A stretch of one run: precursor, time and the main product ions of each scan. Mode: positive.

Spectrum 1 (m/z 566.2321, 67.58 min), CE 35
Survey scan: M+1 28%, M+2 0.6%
447.304:61 504.349:40 522.340:999 523.416:405

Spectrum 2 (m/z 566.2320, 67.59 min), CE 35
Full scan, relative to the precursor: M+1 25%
447.260:73 504.247:46 522.334:999

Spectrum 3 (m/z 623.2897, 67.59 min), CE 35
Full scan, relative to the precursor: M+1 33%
476.317:999 477.374:113

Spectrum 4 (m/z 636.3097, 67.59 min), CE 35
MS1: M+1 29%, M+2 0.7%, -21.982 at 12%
211.065:161 274.213:36 297.277:32 305.219:30 315.233:47 361.287:835 387.305:111 404.309:243 415.290:40 490.359:126 507.249:999 560.483:30 561.436:102 618.435:56

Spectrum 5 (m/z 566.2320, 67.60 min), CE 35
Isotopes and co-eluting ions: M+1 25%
447.292:60 504.314:38 522.325:999 523.347:249

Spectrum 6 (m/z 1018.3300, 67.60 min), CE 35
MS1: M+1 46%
536.332:31 542.264:35 572.110:121 611.262:93 647.224:82 701.336:37 740.303:60 776.329:55 802.378:74 813.513:49 814.414:269 871.371:133 889.236:999 925.251:34 942.509:39 943.441:164 1000.501:105

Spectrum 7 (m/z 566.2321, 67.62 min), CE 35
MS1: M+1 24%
447.297:67 504.401:52 522.298:999

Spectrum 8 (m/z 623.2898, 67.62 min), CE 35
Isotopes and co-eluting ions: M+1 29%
476.320:999 477.354:115

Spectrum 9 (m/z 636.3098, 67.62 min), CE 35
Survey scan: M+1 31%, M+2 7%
209.024:31 211.156:117 237.075:33 274.101:54 315.182:37 327.258:35 360.345:38 361.234:727 385.307:32 387.176:115 404.331:161 415.417:49 490.330:136 507.251:999 561.523:115 618.475:34

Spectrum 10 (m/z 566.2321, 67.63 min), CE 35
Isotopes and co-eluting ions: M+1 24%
447.278:65 504.374:36 522.354:999 523.352:363

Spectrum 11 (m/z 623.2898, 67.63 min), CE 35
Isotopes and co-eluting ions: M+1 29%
476.382:999 477.327:356 494.253:31

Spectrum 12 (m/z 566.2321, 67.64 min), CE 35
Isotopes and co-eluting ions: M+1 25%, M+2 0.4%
447.275:69 504.314:44 522.346:999

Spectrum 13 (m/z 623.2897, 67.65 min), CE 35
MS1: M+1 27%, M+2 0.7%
476.311:999 477.309:115

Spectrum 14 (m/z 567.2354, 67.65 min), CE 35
447.286:68 504.396:43 522.358:999 523.464:352

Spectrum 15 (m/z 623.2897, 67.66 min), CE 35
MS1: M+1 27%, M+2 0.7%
476.349:999 477.344:337

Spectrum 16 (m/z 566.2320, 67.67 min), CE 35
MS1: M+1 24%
447.377:69 504.414:43 522.297:999

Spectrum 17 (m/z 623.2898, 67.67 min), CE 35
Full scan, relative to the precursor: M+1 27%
476.312:999 477.370:110

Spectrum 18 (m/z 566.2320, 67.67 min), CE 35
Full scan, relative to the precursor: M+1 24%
447.302:65 504.306:33 522.346:999 523.425:312

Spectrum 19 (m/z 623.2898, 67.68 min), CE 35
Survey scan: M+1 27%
476.344:999 477.333:356

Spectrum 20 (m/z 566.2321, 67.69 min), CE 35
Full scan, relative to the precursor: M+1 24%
447.266:70 504.287:40 522.313:999

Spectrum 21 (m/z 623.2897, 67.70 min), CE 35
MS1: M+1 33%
476.308:999 477.332:107

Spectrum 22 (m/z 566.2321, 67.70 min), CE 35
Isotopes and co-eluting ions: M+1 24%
447.341:62 504.378:38 522.336:999 523.365:303

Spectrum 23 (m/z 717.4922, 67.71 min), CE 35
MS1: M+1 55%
326.299:92 343.385:257 358.331:83 375.313:999

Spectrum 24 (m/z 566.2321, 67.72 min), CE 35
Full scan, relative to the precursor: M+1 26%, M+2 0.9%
447.363:67 504.414:51 522.342:999

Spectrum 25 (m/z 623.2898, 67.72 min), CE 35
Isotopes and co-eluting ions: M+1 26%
475.709:97 476.333:999 477.436:117

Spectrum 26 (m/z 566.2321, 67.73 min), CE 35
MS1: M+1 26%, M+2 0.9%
447.323:58 504.374:35 522.342:999 523.365:274

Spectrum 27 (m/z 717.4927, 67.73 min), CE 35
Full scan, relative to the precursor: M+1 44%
326.210:118 343.350:272 358.366:102 375.389:999

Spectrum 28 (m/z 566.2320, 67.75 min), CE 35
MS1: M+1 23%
447.256:72 504.304:46 522.294:999

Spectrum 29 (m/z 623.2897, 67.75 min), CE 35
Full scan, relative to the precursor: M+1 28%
476.325:999 477.366:121

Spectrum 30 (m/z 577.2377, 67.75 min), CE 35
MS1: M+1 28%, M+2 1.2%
363.297:51 401.310:67 402.263:75 403.243:35 412.320:105 429.238:47 430.290:256 431.275:43 441.321:34 448.214:304 468.273:49 478.277:44 496.323:136 506.409:39 513.391:90 514.289:230 523.264:75 524.256:144 531.336:150 532.389:38 541.308:291 542.309:381 549.379:37 558.427:82 559.370:999 560.393:270

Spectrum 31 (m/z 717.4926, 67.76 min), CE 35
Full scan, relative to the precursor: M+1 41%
326.352:100 343.315:256 358.305:95 375.308:999

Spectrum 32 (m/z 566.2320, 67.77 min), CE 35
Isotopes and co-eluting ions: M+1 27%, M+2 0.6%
447.341:76 504.451:49 522.346:999

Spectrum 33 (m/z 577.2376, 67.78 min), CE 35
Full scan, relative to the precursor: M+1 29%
363.351:41 401.301:89 402.331:100 403.367:55 411.664:38 412.393:112 413.278:40 429.443:76 430.315:225 431.274:55 448.197:394 478.307:45 496.335:122 498.316:45 506.376:42 513.324:81 514.401:214 523.329:89 524.332:125 531.323:157 532.397:49 541.335:278 542.333:381 548.355:36 549.398:54 558.515:115 559.328:999 560.424:335

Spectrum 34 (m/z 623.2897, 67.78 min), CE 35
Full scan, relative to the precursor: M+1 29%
476.326:999 477.281:113

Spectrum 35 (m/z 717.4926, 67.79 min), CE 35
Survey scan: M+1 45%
326.244:121 343.304:259 358.291:103 375.375:999

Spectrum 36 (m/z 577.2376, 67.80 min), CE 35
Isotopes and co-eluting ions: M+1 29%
363.239:42 389.279:31 401.343:63 402.364:72 403.310:64 412.306:123 429.466:71 430.276:216 431.408:37 441.416:52 448.327:317 468.339:38 478.340:34 495.288:47 496.307:139 498.384:53 506.355:40 513.478:96 514.346:221 523.319:85 524.376:127 531.400:160 541.305:260 542.409:373 549.469:31 558.271:63 559.370:999 560.441:254

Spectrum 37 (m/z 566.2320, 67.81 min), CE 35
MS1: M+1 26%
447.380:75 504.488:46 522.314:999

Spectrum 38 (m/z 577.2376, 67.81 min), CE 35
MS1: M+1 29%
363.211:55 402.325:88 403.368:69 412.277:81 413.338:43 429.272:63 430.288:243 431.319:94 441.284:56 448.247:366 449.338:85 496.370:124 497.337:51 513.318:92 514.325:252 515.408:61 523.349:83 524.353:130 525.492:40 531.310:166 532.298:82 541.341:275 542.347:452 543.386:112 549.392:40 559.350:999 560.348:649 561.309:82

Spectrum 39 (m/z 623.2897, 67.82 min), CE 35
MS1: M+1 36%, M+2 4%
475.681:94 476.334:999 477.383:138

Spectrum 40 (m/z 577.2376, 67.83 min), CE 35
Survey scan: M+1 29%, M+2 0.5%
363.286:57 401.331:99 402.276:79 403.362:41 412.311:105 429.317:77 430.273:249 431.358:34 448.223:360 468.428:57 478.263:44 495.463:56 496.472:130 498.344:46 506.382:57 513.549:106 514.367:203 523.325:79 524.428:155 530.647:34 531.400:160 532.297:37 541.349:255 542.351:383 549.305:42 558.496:78 559.384:999 560.399:301

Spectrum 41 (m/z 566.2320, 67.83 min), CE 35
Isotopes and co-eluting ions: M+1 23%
447.437:61 504.324:49 522.335:999

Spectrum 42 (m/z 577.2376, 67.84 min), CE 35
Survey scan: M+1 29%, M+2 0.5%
363.274:63 402.319:90 403.369:64 412.339:85 413.377:51 429.298:55 430.301:230 431.313:86 448.293:279 449.274:98 495.284:42 496.295:122 497.323:46 513.416:92 514.385:222 515.415:97 523.308:91 524.327:148 525.374:46 531.294:151 532.332:98 541.297:275 542.312:452 543.449:121 549.421:46 559.353:999 560.352:667 561.413:102

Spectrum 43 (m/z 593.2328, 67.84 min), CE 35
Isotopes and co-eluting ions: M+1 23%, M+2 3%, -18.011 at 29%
294.093:90 405.221:62 415.336:100 423.291:104 428.514:61 429.333:113 430.336:55 446.305:144 447.275:237 448.245:115 464.348:89 466.314:134 482.346:290 512.344:99 529.318:67 530.322:155 539.348:61 540.355:56 547.384:155 548.391:71 549.474:67 557.295:197 558.412:164 560.492:631 561.490:228 565.368:168 575.233:999 576.411:162

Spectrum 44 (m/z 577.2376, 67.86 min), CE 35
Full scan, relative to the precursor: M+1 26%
363.260:35 389.205:31 401.425:71 402.357:85 403.324:45 412.322:87 429.429:70 430.275:251 431.337:51 448.240:329 468.314:46 477.303:32 478.367:42 495.342:37 496.314:151 498.351:36 506.367:43 513.279:108 514.297:224 523.319:70 524.323:130 531.254:168 532.381:45 541.332:262 542.323:381 549.326:30 559.263:999 560.356:315

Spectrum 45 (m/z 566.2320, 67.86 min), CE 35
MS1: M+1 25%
447.313:71 491.388:38 504.317:48 522.341:999

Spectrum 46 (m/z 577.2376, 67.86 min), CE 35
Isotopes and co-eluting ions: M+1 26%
363.073:54 402.343:74 403.424:81 412.294:88 429.435:62 430.350:211 431.280:82 448.254:320 449.281:96 495.396:45 496.329:140 497.313:50 498.373:46 506.103:46 513.248:118 514.288:218 515.331:76 523.354:86 524.340:123 525.339:55 531.370:138 532.292:93 541.302:262 542.349:386 543.344:97 559.340:999 560.338:559 561.398:99

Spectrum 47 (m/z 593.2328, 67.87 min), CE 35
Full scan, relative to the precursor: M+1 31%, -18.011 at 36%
294.042:125 405.259:82 415.353:129 423.325:116 429.202:118 430.231:57 446.377:166 447.265:232 448.297:128 464.304:83 466.345:122 482.292:358 512.381:114 529.287:80 530.347:171 539.459:75 540.433:87 547.319:169 548.281:65 549.497:79 557.358:229 558.304:169 560.514:440 561.587:193 565.383:206 574.247:111 575.311:999 576.303:171

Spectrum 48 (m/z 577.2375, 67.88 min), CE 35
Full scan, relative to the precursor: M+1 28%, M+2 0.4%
363.255:47 401.344:50 402.329:81 403.383:38 412.286:103 413.245:30 429.331:50 430.295:205 431.375:35 441.364:33 448.278:296 468.368:53 478.307:37 495.500:49 496.340:137 506.277:42 513.524:89 514.352:245 523.460:84 524.412:106 531.318:145 532.410:31 541.361:240 542.420:377 548.354:44 549.355:42 559.292:999 560.335:286

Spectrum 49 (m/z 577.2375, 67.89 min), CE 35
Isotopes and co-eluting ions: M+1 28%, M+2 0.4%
363.308:61 402.302:81 403.349:100 412.373:61 413.428:55 429.316:47 430.305:230 431.366:83 448.203:324 449.260:82 468.328:46 478.238:47 496.306:138 497.392:82 513.255:112 514.305:206 515.398:60 523.327:53 524.362:129 531.318:169 532.282:88 541.344:201 542.310:423 543.400:131 549.383:49 559.344:999 560.337:562 561.371:86

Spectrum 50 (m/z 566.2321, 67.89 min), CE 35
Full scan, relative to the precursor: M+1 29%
447.283:81 491.385:40 504.414:46 522.359:999

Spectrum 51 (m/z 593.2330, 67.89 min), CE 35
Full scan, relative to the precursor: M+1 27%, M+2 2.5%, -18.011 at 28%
294.103:124 405.221:106 415.338:96 423.326:123 428.224:65 429.226:151 446.290:222 447.256:331 448.242:144 449.288:70 464.265:112 466.353:122 482.266:374 512.174:197 529.297:86 530.317:191 540.388:104 547.344:238 548.334:92 549.404:66 557.275:257 558.361:184 560.472:343 561.563:142 565.445:226 574.526:189 575.334:999 576.409:203

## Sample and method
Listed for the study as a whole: Petroselinum crispum, blank sample
Acquired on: LTQ-FT (Thermo Fisher Scientific)
Sample: cultivar: Paramount; tissue: root; treatment: cultivation shelf grown, 34S labeled
Project: LC-MS analysis of parsley
